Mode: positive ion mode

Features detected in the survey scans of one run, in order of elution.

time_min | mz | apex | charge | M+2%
15.08 | 186.985 | 6.2e1 | - | -
15.08 | 110.022 | 3.0e1 | - | -
15.08 | 146.984 | 2.2e1 | - | -
15.08 | 601.580 | 1.2e1 | - | -
15.08 | 458.477 | 8.1e0 | - | -
15.09 | 497.498 | 2.2e1 | - | -
15.09 | 674.667 | 2.1e1 | - | -
15.09 | 626.585 | 2.0e1 | - | -
15.09 | 182.194 | 1.9e1 | - | -
15.09 | 622.640 | 2.9e1 | - | -
15.09 | 113.519 | 1.7e1 | - | -
15.09 | 313.910 | 1.6e1 | - | -
15.10 | 142.994 | 4.3e1 | - | -
15.10 | 286.908 | 2.3e1 | - | -
15.10 | 513.532 | 1.3e1 | - | -
15.11 | 608.634 | 4.0e1 | - | -
15.11 | 604.595 | 2.9e1 | - | -
15.11 | 665.667 | 1.7e1 | - | -
15.11 | 136.029 | 1.1e1 | - | -
15.11 | 543.210 | 1.1e1 | - | -
15.12 | 632.628 | 2.6e1 | - | -
15.12 | 742.738 | 9.1e0 | - | -
15.13 | 101.012 | 4.0e1 | - | -
15.13 | 520.499 | 3.4e1 | - | -
15.13 | 634.635 | 3.0e1 | - | -
15.13 | 559.521 | 1.3e1 | - | -
15.13 | 616.460 | 8.0e0 | - | -
15.14 | 144.987 | 5.7e1 | - | -
15.14 | 526.543 | 3.2e1 | - | -
15.14 | 498.504 | 2.5e1 | - | -
15.14 | 644.611 | 2.4e1 | - | -
15.14 | 587.523 | 1.8e1 | - | -
15.14 | 103.959 | 1.5e1 | - | -
15.14 | 448.268 | 1.1e1 | - | -
15.15 | 465.274 | 5.0e1 | - | -
15.15 | 534.514 | 3.5e1 | - | -
15.15 | 100.959 | 3.0e1 | - | -
15.15 | 541.216 | 3.0e1 | - | -
15.15 | 117.965 | 3.0e1 | - | -
15.15 | 539.194 | 2.5e1 | - | -
